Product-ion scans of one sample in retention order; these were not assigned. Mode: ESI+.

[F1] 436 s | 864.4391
m/z|rel_int
322.1886|0.04
385.2050|0.09
414.9237|0.04
474.2591|0.05
480.2741|0.04
498.3014|0.04
726.3342|0.05
742.3374|0.07
807.4080|0.04
864.4487|1.00

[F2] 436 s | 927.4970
m/z|rel_int
402.2962|0.13
403.2960|0.08
438.2740|1.00
439.2752|0.39
440.2722|0.47
441.2795|0.08
474.2522|0.93
475.2566|0.15
476.2480|0.60
477.2519|0.10

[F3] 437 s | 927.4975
m/z|rel_int
402.3008|0.14
438.2743|1.00
439.2781|0.20
440.2704|0.35
441.2732|0.13
474.2495|0.68
475.2521|0.26
476.2479|0.47
477.2519|0.12
478.2467|0.10

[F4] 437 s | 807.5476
m/z|rel_int
107.0886|0.09
226.9577|0.11
340.1625|0.09
340.7978|0.09
341.1764|0.11
355.2804|0.11
439.2892|0.15
493.6719|0.10
534.8667|0.14
807.5545|1.00

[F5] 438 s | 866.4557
m/z|rel_int
387.2306|0.04
438.2728|0.06
474.2388|0.04
476.2548|0.04
500.3149|0.04
598.3249|0.06
617.2946|0.06
742.3445|0.07
864.4435|0.22
866.4667|1.00

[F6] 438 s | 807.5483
m/z|rel_int
261.1541|0.10
266.2508|0.10
301.0862|0.11
369.1597|0.09
438.2703|0.15
500.9375|0.09
551.5422|0.09
691.3795|0.09
693.4167|0.10
807.5526|1.00

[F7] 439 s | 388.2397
m/z|rel_int
74.9095|0.07
149.1102|0.08
176.1085|0.07
181.0554|0.07
194.1188|0.12
219.2112|0.07
276.1223|0.06
282.8901|0.09
337.0422|0.07
388.2450|1.00

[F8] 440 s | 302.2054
m/z|rel_int
147.0661|0.06
175.1091|0.05
190.0827|0.05
195.0379|0.06
207.1100|0.05
223.0946|0.06
264.9860|0.04
300.3249|0.04
302.2094|1.00

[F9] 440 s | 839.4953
m/z|rel_int
388.2459|1.00
389.2499|0.20
390.2545|0.06
402.2968|0.09
438.2759|0.33
439.2797|0.06
440.2701|0.15
474.2510|0.24
475.2548|0.10
476.2453|0.12

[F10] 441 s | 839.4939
m/z|rel_int
194.1168|0.06
388.2467|1.00
389.2509|0.28
390.2495|0.06
438.2748|0.35
439.2767|0.07
440.2697|0.17
474.2513|0.30
475.2536|0.06
476.2471|0.19

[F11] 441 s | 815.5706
m/z|rel_int
140.1452|0.34
304.2199|0.34
327.1556|0.33
613.3172|0.45
637.3238|0.48
693.3858|0.33
711.3953|0.33
756.4530|0.35
756.9512|0.35
813.4892|1.00

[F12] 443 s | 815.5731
m/z|rel_int
307.8266|0.01
476.2439|0.01
588.3373|0.01
614.3197|0.01
637.3184|0.03
670.3730|0.02
677.3944|0.02
732.7902|0.01
813.4985|0.07
815.5841|1.00

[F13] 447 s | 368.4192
m/z|rel_int
176.1069|0.10
194.1198|0.23
212.1263|0.16
217.1679|0.09
233.0789|0.08
255.1072|0.08
315.8854|0.13
350.2646|0.13
352.3163|0.09
368.4246|1.00

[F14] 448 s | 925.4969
m/z|rel_int
402.2960|0.10
438.2731|0.47
439.2722|0.20
440.2701|0.19
474.2511|0.20
475.2503|0.08
476.2505|0.16
478.2524|0.14
922.0086|1.00
923.0204|0.36

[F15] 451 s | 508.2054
m/z|rel_int
436.2599|0.11
437.2596|0.06
438.2560|0.04
472.2370|1.00
473.2385|0.32
474.2343|0.86
475.2378|0.16
476.2315|0.08
477.2457|0.06
508.2108|0.30

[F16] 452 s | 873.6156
m/z|rel_int
212.1265|0.11
388.2454|0.33
436.2537|0.12
438.2524|0.19
510.2216|0.15
587.2277|0.12
627.2524|0.13
670.8783|0.12
829.4767|0.11
873.6261|1.00

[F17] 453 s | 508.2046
m/z|rel_int
436.2582|0.17
437.2654|0.07
438.2592|0.04
472.2349|1.00
473.2385|0.36
474.2318|0.57
475.2375|0.10
476.2279|0.10
508.2121|0.31

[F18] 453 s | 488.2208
m/z|rel_int
382.2504|0.78
418.2245|0.93
419.2305|0.27
420.2231|0.53
450.2534|0.35
454.2027|0.54
455.2075|0.32
456.1989|0.75
485.1065|0.25
486.2309|1.00

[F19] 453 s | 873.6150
m/z|rel_int
236.1304|0.06
388.2443|0.10
474.2294|0.05
508.2124|0.05
537.2117|0.06
547.1055|0.06
561.2675|0.07
723.3647|0.05
788.7125|0.07
873.6233|1.00

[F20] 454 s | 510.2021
m/z|rel_int
436.2628|0.32
437.2659|0.13
472.2349|1.00
473.2347|0.35
474.2314|0.70
475.2330|0.17
476.2302|0.24
508.2119|0.26
508.5495|0.12
510.2097|0.52

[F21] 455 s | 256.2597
m/z|rel_int
102.0909|1.00
160.0382|0.82
165.1825|0.74
176.0558|0.74
188.9833|0.97
196.9157|0.79
200.2082|0.74
208.0734|0.90
215.9321|0.82
221.1516|0.86

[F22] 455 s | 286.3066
m/z|rel_int
158.1154|0.06
170.0602|0.06
222.9043|0.05
241.0216|0.06
254.8818|0.04
258.8563|0.05
268.2942|0.06
269.3026|0.05
284.2965|0.15
286.3094|1.00

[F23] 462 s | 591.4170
m/z|rel_int
226.9527|0.04
411.3640|1.00
412.3655|0.49
413.3629|0.06
429.3749|0.14
430.3778|0.07
588.3545|0.06
589.3939|0.34
591.4198|0.14

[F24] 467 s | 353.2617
m/z|rel_int
155.9482|0.10
178.0262|0.10
201.1162|0.12
220.9310|0.11
251.1275|0.12
273.9080|0.11
281.0924|0.10
331.1566|0.10
350.7050|0.11
353.2664|1.00

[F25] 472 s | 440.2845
m/z|rel_int
404.3145|1.00
405.3160|0.30
440.2898|0.91

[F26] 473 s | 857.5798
m/z|rel_int
404.3139|0.77
405.3150|0.17
440.2887|1.00
441.2932|0.22
442.2864|0.21
443.2929|0.08

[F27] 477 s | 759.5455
m/z|rel_int
133.0810|0.75
288.9190|1.00
356.9083|0.79
398.8266|0.79
408.8493|0.78
462.3340|0.75
559.7250|0.76
596.4620|0.81
639.7214|0.89
705.7465|0.79

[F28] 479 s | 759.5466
m/z|rel_int
226.9570|0.07
244.8714|0.05
440.2888|0.08
486.8724|0.08
491.2987|0.05
593.7325|0.06
668.6945|0.06
682.3039|0.06
700.3943|0.05
759.5578|1.00

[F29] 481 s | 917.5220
m/z|rel_int
84.0838|0.58
158.9650|1.00
226.9549|0.58
327.2168|0.55
495.3009|0.71
600.2002|0.53
717.5750|0.54
789.9728|0.67
808.6021|0.66
838.2358|0.60

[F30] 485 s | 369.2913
m/z|rel_int
84.0872|0.80
109.1081|1.00
312.2380|0.82
321.1170|0.72
321.1705|0.77
326.8380|0.77
327.1783|0.89
350.7933|0.82
351.2893|0.79
367.1579|1.00

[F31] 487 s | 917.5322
m/z|rel_int
261.2050|0.30
495.5523|0.35
566.2920|0.34
677.9598|0.41
679.3891|0.32
692.1530|0.34
790.0129|0.60
815.4308|1.00
816.4177|0.39
917.5265|0.83

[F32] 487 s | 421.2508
m/z|rel_int
153.0531|0.03
350.3055|0.03
351.3013|0.04
382.3317|0.05
386.2821|0.06
388.2835|0.03
400.2966|0.02
402.2998|0.04
418.3076|0.11
421.2565|1.00

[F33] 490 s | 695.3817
m/z|rel_int
205.1325|0.62
275.1277|0.62
288.9207|0.68
292.9638|0.66
311.3004|0.62
394.8888|0.70
424.9059|1.00
681.7475|0.71
691.4998|0.70
693.4786|0.99

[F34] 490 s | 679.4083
m/z|rel_int
128.9530|0.03
226.9525|0.03
257.1204|0.03
302.1957|0.03
337.1080|0.03
406.9233|0.03
437.7914|0.03
547.8279|0.03
646.8936|0.03
679.4173|1.00

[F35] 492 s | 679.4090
m/z|rel_int
144.1120|0.01
189.0853|0.01
205.1321|0.01
518.9540|0.01
582.2310|0.01
605.8046|0.02
620.9591|0.01
676.9104|0.02
677.4583|0.02
679.4170|1.00

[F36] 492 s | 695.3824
m/z|rel_int
167.1062|0.03
277.0552|0.03
454.2033|0.03
472.5131|0.04
492.8755|0.03
549.3093|0.03
570.8004|0.03
637.7676|0.05
693.5002|0.04
695.3908|1.00

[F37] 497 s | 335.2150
m/z|rel_int
107.0434|0.07
111.0440|0.07
135.0048|0.06
171.0635|0.07
184.0403|0.07
221.0657|0.07
223.0924|0.21
224.0914|0.07
240.8763|0.08
335.2193|1.00

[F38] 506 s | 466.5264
m/z|rel_int
135.0003|0.76
156.0948|0.92
232.1292|1.00
271.8005|0.81
336.2355|0.80
363.4045|0.95
372.0067|0.80
372.3023|0.80
430.9269|0.88
463.3613|0.86

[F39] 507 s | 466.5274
m/z|rel_int
66.0610|0.67
249.2323|0.67
249.9775|0.70
253.1373|1.00
256.8398|0.66
342.8514|0.86
348.0450|0.73
371.8071|0.70
375.8553|0.92
417.7505|0.64

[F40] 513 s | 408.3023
m/z|rel_int
136.0748|0.13
220.1746|0.11
221.1745|0.57
222.1788|0.22
236.1610|0.18
250.1775|1.00
251.1795|0.17
266.1725|0.34
267.1757|0.10
362.3010|0.17

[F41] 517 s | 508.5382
m/z|rel_int
177.1093|0.50
288.9267|0.55
400.3263|0.49
419.6974|0.47
463.1816|1.00
474.2943|0.45
474.8363|0.45
493.9557|0.48
505.3362|0.46
506.3319|0.76

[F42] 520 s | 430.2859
m/z|rel_int
90.9771|0.42
149.1394|0.44
269.1360|0.39
294.2428|0.39
299.2243|0.40
310.6758|0.45
362.9455|0.47
409.2031|0.45
427.3377|1.00
428.3308|0.80

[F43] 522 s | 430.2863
m/z|rel_int
120.9954|0.29
158.9733|0.28
198.1382|0.29
226.9500|0.79
293.2674|0.29
364.1980|0.34
418.1981|0.27
427.3384|1.00
428.3389|0.32
428.3883|0.30

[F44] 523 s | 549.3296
m/z|rel_int
105.0737|0.60
140.0722|0.54
153.1030|0.52
181.0503|0.53
249.0910|0.56
295.1963|0.50
316.7249|0.54
480.8356|0.50
546.3729|0.95
547.3380|1.00

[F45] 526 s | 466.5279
m/z|rel_int
191.1108|0.06
277.1717|0.06
322.1385|0.08
333.1621|0.07
352.3054|0.07
358.1948|0.07
454.2380|0.06
463.2982|0.19
464.3063|0.19
466.5327|1.00

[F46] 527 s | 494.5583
m/z|rel_int
202.1225|0.07
226.9530|0.07
248.1285|0.11
266.1387|0.10
267.1351|0.09
288.9200|0.16
322.2024|0.09
334.8864|0.05
471.4937|0.05
494.5645|1.00

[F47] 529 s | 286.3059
m/z|rel_int
284.2956|1.00
284.3423|0.04

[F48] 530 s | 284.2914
m/z|rel_int
97.1040|0.02
99.0621|0.02
145.0694|0.02
145.8712|0.02
161.0392|0.02
178.9219|0.02
187.0902|0.02
217.1239|0.02
247.2439|0.03
284.2953|1.00

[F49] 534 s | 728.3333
m/z|rel_int
501.2297|0.15
623.3182|0.08
624.3422|0.08
634.3182|0.19
635.3196|0.10
652.3111|0.10
710.3325|1.00
711.3347|0.49
712.3416|0.09
728.3428|0.49

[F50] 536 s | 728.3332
m/z|rel_int
502.2363|0.09
623.3126|0.09
634.3146|0.36
635.3157|0.20
650.3043|0.09
651.3170|0.11
710.3304|1.00
711.3370|0.42
712.3414|0.10
728.3429|0.29

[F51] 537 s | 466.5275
m/z|rel_int
137.8316|0.06
144.0812|0.07
226.9578|0.06
271.3248|0.06
314.8537|0.06
330.9228|0.06
379.1808|0.06
463.2951|0.06
463.7809|0.07
466.5341|1.00

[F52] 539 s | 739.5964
m/z|rel_int
226.9584|0.09
235.1227|0.07
285.2452|0.08
331.8414|0.07
381.2973|1.00
382.3020|0.16
383.2990|0.11
411.1986|0.11
411.8486|0.08
582.9724|0.08

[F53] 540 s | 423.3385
m/z|rel_int
139.0612|0.06
220.9329|0.06
226.2181|0.06
252.0431|0.07
276.2220|0.06
288.9227|0.15
309.9119|0.06
354.2458|0.09
405.7324|0.07
423.3427|1.00

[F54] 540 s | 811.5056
m/z|rel_int
226.9471|0.11
243.0887|0.19
305.1721|0.18
306.8920|0.11
369.1416|0.26
413.2137|0.21
509.2685|0.12
597.3242|0.17
598.3208|0.16
811.5171|1.00

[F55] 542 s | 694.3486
m/z|rel_int
421.2347|0.09
501.2304|0.09
600.3319|0.25
601.3321|0.15
602.3315|0.11
617.3378|0.09
676.3505|1.00
677.3506|0.43
678.3570|0.10
691.4608|0.10

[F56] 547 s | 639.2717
m/z|rel_int
422.2483|0.38
451.2165|0.30
465.2273|0.39
466.2332|0.55
503.2448|0.55
507.2781|0.33
535.2690|1.00
552.2717|0.76
561.2582|0.31
579.2648|0.33

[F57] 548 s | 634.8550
m/z|rel_int
226.9527|0.31
507.2792|0.23
535.2706|0.38
537.2557|0.21
552.2703|1.00
561.2426|0.22
579.2608|0.49
593.2609|0.26
595.2957|0.30
621.2696|0.38

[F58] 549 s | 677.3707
m/z|rel_int
183.7894|0.25
226.9497|0.65
251.9986|0.28
321.1286|0.27
410.9241|0.24
466.5267|0.32
578.8420|0.24
628.3050|0.29
656.6242|0.24
675.4668|1.00

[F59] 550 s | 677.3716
m/z|rel_int
126.0539|0.06
155.1066|0.07
216.9277|0.07
311.2478|0.07
319.2232|0.10
369.2057|0.08
596.4612|0.07
600.4390|0.07
675.4695|0.21
677.3790|1.00

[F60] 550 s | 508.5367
m/z|rel_int
133.9801|0.59
149.0786|0.59
158.9674|0.51
256.2667|0.51
282.2980|0.50
284.2910|1.00
288.9227|0.65
354.3968|0.53
474.3068|0.53
488.3095|0.53

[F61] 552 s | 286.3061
m/z|rel_int
97.1009|0.28
117.0931|0.37
125.1350|0.29
174.1936|0.31
198.1997|0.30
209.2089|0.31
211.2115|0.28
227.0927|0.27
263.8887|0.36
284.2945|1.00

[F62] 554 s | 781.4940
m/z|rel_int
201.0414|0.30
373.1065|0.30
413.2122|0.51
487.3801|0.33
495.2969|0.43
567.3165|1.00
623.3759|0.31
637.3961|0.65
665.4261|0.38
763.4957|0.40

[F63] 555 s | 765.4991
m/z|rel_int
226.9521|0.48
237.2146|0.27
288.9236|0.28
313.2700|0.30
471.3077|0.29
495.2911|0.69
496.2927|0.44
511.2947|1.00
512.2823|0.35
618.3171|0.27

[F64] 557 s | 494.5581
m/z|rel_int
174.1126|0.43
226.9448|0.43
270.3126|0.50
288.9245|0.95
356.2140|0.42
377.7412|0.34
420.3463|0.39
475.3775|1.00
486.7065|0.36
492.5438|0.52

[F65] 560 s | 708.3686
m/z|rel_int
335.7320|0.12
447.2368|0.12
588.3358|0.12
600.3303|0.58
601.3355|0.30
616.3181|0.21
617.3378|0.19
618.2383|0.13
690.3647|1.00
691.3737|0.33

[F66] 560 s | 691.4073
m/z|rel_int
217.0714|0.57
226.9459|0.45
278.1370|0.52
301.2211|0.53
371.2432|0.57
424.8872|0.48
430.9145|0.56
435.8741|0.51
555.3586|0.50
689.5155|1.00

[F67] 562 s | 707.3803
m/z|rel_int
466.5323|0.11
588.3336|0.12
600.3354|0.43
601.3311|0.11
602.3375|0.13
617.3396|0.17
618.3397|0.21
690.3679|1.00
691.3693|0.56
692.3681|0.19

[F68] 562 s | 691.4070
m/z|rel_int
128.9498|0.04
242.9106|0.04
244.9466|0.05
309.1802|0.05
350.8097|0.04
362.9226|0.04
381.2150|0.04
420.8483|0.04
515.4843|0.04
691.4166|1.00

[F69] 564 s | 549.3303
m/z|rel_int
61.9457|0.58
162.0717|0.54
179.0688|0.43
189.0533|0.88
197.0808|0.72
207.0647|1.00
223.0978|0.43
225.0788|0.58
489.3098|0.64
508.5432|0.43

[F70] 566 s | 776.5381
m/z|rel_int
425.1783|0.24
495.2948|0.42
545.4532|0.12
546.4562|0.11
567.3087|0.19
651.4147|0.12
679.4024|1.00
680.3962|0.26
707.4330|0.23
763.4957|0.12

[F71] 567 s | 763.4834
m/z|rel_int
124.1285|0.10
158.9617|0.12
495.2835|0.20
496.2969|0.08
509.2599|0.13
510.2658|0.10
623.2183|0.09
695.0111|0.08
699.8362|0.08
763.4947|1.00

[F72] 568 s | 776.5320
m/z|rel_int
311.2572|0.22
421.2519|0.15
495.2921|0.38
499.3427|0.12
511.2531|0.17
567.3146|0.16
625.3151|0.17
679.3978|1.00
680.4138|0.19
707.4341|0.17

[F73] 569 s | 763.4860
m/z|rel_int
220.9507|0.08
288.9267|0.12
495.2937|0.12
496.3014|0.16
509.2736|0.29
510.2788|0.10
522.5849|0.09
637.2328|0.10
697.2548|0.16
763.4966|1.00

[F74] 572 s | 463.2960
m/z|rel_int
124.9793|0.02
226.9440|0.02
242.2841|0.02
309.8838|0.03
380.6787|0.02
401.9009|0.02
422.2129|0.02
426.2959|0.03
460.2682|0.03
463.3026|1.00

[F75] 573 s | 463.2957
m/z|rel_int
109.1022|1.00
140.9593|0.75
157.0673|0.81
199.0611|0.72
226.9551|0.73
262.9361|0.73
325.0855|0.81
388.3474|0.78
453.3610|0.72
460.9868|0.70

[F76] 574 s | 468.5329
m/z|rel_int
175.1381|0.04
244.2958|0.04
464.3946|0.04
465.3171|0.16
466.3257|0.09
466.5342|1.00

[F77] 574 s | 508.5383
m/z|rel_int
226.9521|0.57
256.2747|0.83
288.9231|0.57
325.3404|0.51
330.8452|0.53
332.1573|0.46
363.1392|0.46
476.2250|0.84
505.3497|1.00
506.3472|0.60

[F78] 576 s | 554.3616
m/z|rel_int
241.0728|0.71
243.1494|0.31
269.1006|0.27
417.2411|0.27
508.5399|0.46
519.3096|0.29
543.3948|0.33
551.3547|0.97
551.6323|0.33
552.3593|1.00

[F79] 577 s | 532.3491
m/z|rel_int
133.0834|0.27
199.1287|0.25
226.9488|0.31
262.9159|0.28
287.1750|0.25
337.2624|0.25
438.2090|0.28
529.3770|0.47
530.3830|0.26
530.5270|1.00

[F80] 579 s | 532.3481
m/z|rel_int
137.0642|0.22
185.0790|0.22
199.1259|0.22
226.9495|1.00
337.2697|0.22
496.7159|0.24
521.3791|0.25
521.8711|0.27
530.3936|0.26
530.5287|0.58

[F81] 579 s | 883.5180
m/z|rel_int
158.9688|0.92
289.9304|0.86
467.0883|0.90
476.7427|0.88
480.7578|0.88
586.3468|1.00
588.2665|0.94
806.2849|0.90
811.3905|0.88
834.4732|1.00

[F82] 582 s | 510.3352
m/z|rel_int
329.2545|0.11
358.2633|0.06
397.2265|0.07
444.1743|0.07
444.8709|0.06
445.3705|0.07
474.8279|0.07
507.3646|0.06
507.4156|0.06
508.5492|1.00

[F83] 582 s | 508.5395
m/z|rel_int
166.9062|0.08
176.2013|0.07
256.2633|0.10
272.1126|0.08
284.2927|0.13
373.2173|0.10
414.7785|0.08
415.0542|0.08
451.3718|0.07
508.5450|1.00

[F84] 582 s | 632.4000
m/z|rel_int
226.9511|0.52
248.1311|0.19
293.1697|0.32
319.1917|0.36
329.2378|0.28
362.9272|0.25
430.9196|0.20
598.4000|0.20
630.3952|0.27
632.4073|1.00

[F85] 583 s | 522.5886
m/z|rel_int
123.0180|0.58
184.8867|0.45
306.8956|0.45
316.2260|0.38
320.8651|1.00
357.1152|0.42
365.2321|0.45
408.9339|0.45
520.5167|0.55
520.5847|0.47

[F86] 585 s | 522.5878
m/z|rel_int
133.9896|0.73
270.3177|1.00
271.3202|0.74
288.9112|0.64
305.1758|0.56
384.2287|0.59
487.4444|0.79
488.3169|0.59
489.8237|0.56
520.5724|0.58

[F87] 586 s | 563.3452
m/z|rel_int
151.0775|0.47
158.9631|0.45
179.0726|0.78
197.0810|0.45
226.9494|0.57
391.2068|0.63
560.3870|1.00
560.4965|0.55
561.3971|0.83
561.5078|0.87

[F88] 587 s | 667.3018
m/z|rel_int
422.2431|0.10
465.2272|0.10
503.2427|0.11
522.2974|0.10
549.2841|0.13
550.2860|0.09
566.2875|0.25
567.2896|0.09
593.2759|0.08
667.3113|1.00

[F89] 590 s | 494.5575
m/z|rel_int
226.9514|1.00
270.3198|0.25
272.2898|0.20
288.9134|0.45
292.9507|0.23
372.4370|0.22
400.1628|0.20
459.3005|0.20
473.2590|0.23
492.5609|0.40

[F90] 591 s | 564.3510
m/z|rel_int
179.0718|0.39
197.0813|0.92
226.9542|0.66
294.9352|0.27
322.1461|0.29
362.9258|0.97
503.3243|0.31
511.3576|0.27
561.5021|0.42
564.3577|1.00

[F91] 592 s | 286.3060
m/z|rel_int
106.0739|0.06
215.8916|0.08
220.9369|0.09
232.8701|0.07
245.1024|0.06
245.8757|0.06
252.7452|0.08
284.2974|0.28
284.3314|0.12
286.3100|1.00

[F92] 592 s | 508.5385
m/z|rel_int
257.2678|0.06
266.2806|0.08
284.2967|0.15
371.1642|0.06
371.9919|0.06
395.2418|0.08
464.2578|0.06
504.7411|0.07
506.9435|0.06
508.5430|1.00

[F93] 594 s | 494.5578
m/z|rel_int
226.9525|1.00
236.2383|0.34
242.2849|0.58
270.3116|0.51
271.3188|0.36
288.9200|0.57
338.2060|0.39
363.7239|0.35
476.0341|0.35
492.3718|0.38

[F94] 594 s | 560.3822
m/z|rel_int
197.0871|0.27
236.1286|0.60
252.1279|0.23
288.9180|0.28
386.2186|0.23
388.2522|0.64
500.3748|0.31
557.3876|0.26
558.3745|1.00
558.4354|0.22

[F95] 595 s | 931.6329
m/z|rel_int
153.0530|0.13
226.9528|0.06
365.1989|0.07
426.9951|0.05
472.3507|0.05
477.3191|1.00
478.3209|0.22
479.3333|0.11
480.5516|0.10
796.7933|0.07

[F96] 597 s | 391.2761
m/z|rel_int
149.0249|0.10
185.8934|0.03
240.9077|0.04
246.0536|0.03
248.0181|0.03
253.8811|0.03
261.7790|0.03
350.8134|0.03
360.8599|0.03
391.2818|1.00

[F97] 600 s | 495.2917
m/z|rel_int
108.0820|0.40
226.9518|0.78
242.2838|0.41
294.9327|0.50
360.3232|1.00
413.2628|0.79
414.2699|0.47
456.4865|0.42
492.5452|0.47
493.5530|0.78

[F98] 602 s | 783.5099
m/z|rel_int
301.1437|0.14
391.2823|0.89
392.2862|0.23
413.2661|1.00
414.2700|0.34
415.2697|0.06
497.3141|0.05
569.3304|0.08
709.4517|0.16
710.4531|0.09

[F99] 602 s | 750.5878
m/z|rel_int
301.1429|0.11
413.2671|1.00
414.2713|0.30
415.2730|0.06

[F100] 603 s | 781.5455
m/z|rel_int
279.1591|0.04
301.1410|0.10
391.2829|0.77
392.2855|0.22
413.2663|1.00
414.2699|0.31
709.4453|0.18
710.4531|0.06

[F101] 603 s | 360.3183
m/z|rel_int
158.9620|1.00
171.1186|0.52
205.1244|0.44
225.2345|0.43
226.9513|0.95
295.1898|0.37
295.9392|0.38
328.1793|0.40
358.1442|0.39
358.3614|0.37

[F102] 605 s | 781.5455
m/z|rel_int
301.1402|0.09
391.2821|0.61
392.2828|0.28
393.2875|0.05
413.2661|1.00
414.2691|0.30
497.3072|0.07
569.3270|0.05
709.4442|0.21
710.4536|0.11

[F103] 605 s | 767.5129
m/z|rel_int
158.9669|0.49
226.9540|1.00
263.1232|0.29
278.1338|0.29
430.9088|0.38
473.3022|0.32
511.2901|0.93
629.8977|0.34
660.8285|0.35
765.5032|0.75

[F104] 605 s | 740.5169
m/z|rel_int
226.9530|0.14
310.2716|0.12
313.2642|0.16
372.2833|0.12
413.2725|0.15
546.4828|0.12
564.4955|1.00
565.4913|0.40
566.4951|0.21
685.4860|0.17

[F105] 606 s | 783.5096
m/z|rel_int
301.1384|0.09
391.2814|0.73
392.2830|0.27
393.2908|0.07
413.2658|1.00
414.2689|0.26
415.2697|0.08
709.4503|0.17
710.4581|0.08
783.5200|0.34

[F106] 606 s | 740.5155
m/z|rel_int
226.9510|0.10
315.2783|0.05
325.2304|0.12
564.4955|0.38
565.4973|0.20
566.4967|0.07
566.5473|0.05
661.8118|0.06
737.4697|0.07
740.5261|1.00

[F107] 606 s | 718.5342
m/z|rel_int
240.2684|0.12
252.2636|0.24
256.2622|0.24
270.2800|0.20
272.2594|0.18
524.5030|0.55
525.5084|0.23
542.5159|1.00
543.5230|0.20
718.5444|0.32

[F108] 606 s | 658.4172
m/z|rel_int
228.1381|0.56
246.1467|0.48
256.1322|0.39
274.1452|1.00
292.1560|0.49
314.1323|0.57
486.2796|0.78
538.3890|0.53
598.4089|0.67
599.4094|0.57

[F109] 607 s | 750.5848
m/z|rel_int
226.9489|0.15
301.1417|0.17
360.3184|0.13
391.2779|0.11
413.2661|1.00
414.2693|0.46
709.3771|0.22
710.3755|0.14
711.3847|0.19
712.3841|0.11

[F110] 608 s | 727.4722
m/z|rel_int
226.9500|0.14
292.1554|0.10
361.0826|0.10
361.2234|0.14
387.2303|0.10
388.2470|0.13
391.2804|1.00
392.2849|0.70
477.3221|0.09
658.4316|0.18

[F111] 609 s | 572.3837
m/z|rel_int
202.1227|0.04
203.1271|0.02
248.1284|0.06
288.1239|0.03
400.2446|0.05
401.2512|0.02
460.2668|0.03
461.2678|0.03
512.3705|0.02
572.3921|1.00

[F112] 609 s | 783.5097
m/z|rel_int
226.9553|0.13
302.1350|0.11
391.2803|0.95
392.2854|0.22
413.2643|1.00
414.2710|0.46
497.3070|0.13
709.4476|0.31
710.4513|0.18
783.5203|0.55

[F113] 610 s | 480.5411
m/z|rel_int
112.0195|0.36
222.1129|1.00
223.1187|0.44
240.1731|0.32
346.6953|0.33
413.2691|0.75
414.2699|0.46
415.3260|0.36
477.3278|0.56
478.3245|0.40

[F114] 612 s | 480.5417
m/z|rel_int
167.1120|0.31
176.1039|0.27
222.1148|1.00
223.1137|0.24
352.2486|0.20
413.2691|0.31
414.2824|0.23
417.2711|0.19
477.3233|0.63
478.3240|0.50

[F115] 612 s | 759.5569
m/z|rel_int
223.1484|0.08
352.9340|0.07
391.2808|1.00
392.2842|0.18
426.7359|0.06
474.0736|0.07
611.8816|0.07
751.7591|0.06
757.4909|0.09
758.0422|0.06

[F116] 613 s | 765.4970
m/z|rel_int
178.1115|0.44
197.9510|0.41
226.9544|1.00
430.9116|0.62
497.3149|0.89
498.8987|0.52
509.2823|0.78
626.8705|0.43
762.4957|0.95
763.5129|0.59

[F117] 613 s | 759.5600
m/z|rel_int
158.9686|0.11
226.9527|0.19
313.7961|0.10
391.2820|1.00
524.6075|0.12
647.4393|0.10
651.2817|0.10
657.5032|0.10
744.4871|0.11
757.4996|0.18

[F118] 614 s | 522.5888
m/z|rel_int
142.9372|0.02
184.8888|0.05
270.3233|0.02
320.8637|0.04
388.8468|0.02
482.2863|0.02
496.8002|0.02
520.5866|0.05
520.8759|0.02
522.5964|1.00

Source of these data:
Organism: Cyanobacteria
MS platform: maXis
Preparation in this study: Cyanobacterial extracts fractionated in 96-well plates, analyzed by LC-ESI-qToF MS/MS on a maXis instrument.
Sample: method: LC-ESI-qToF MS/MS, maXis
Data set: Cyanobacteria
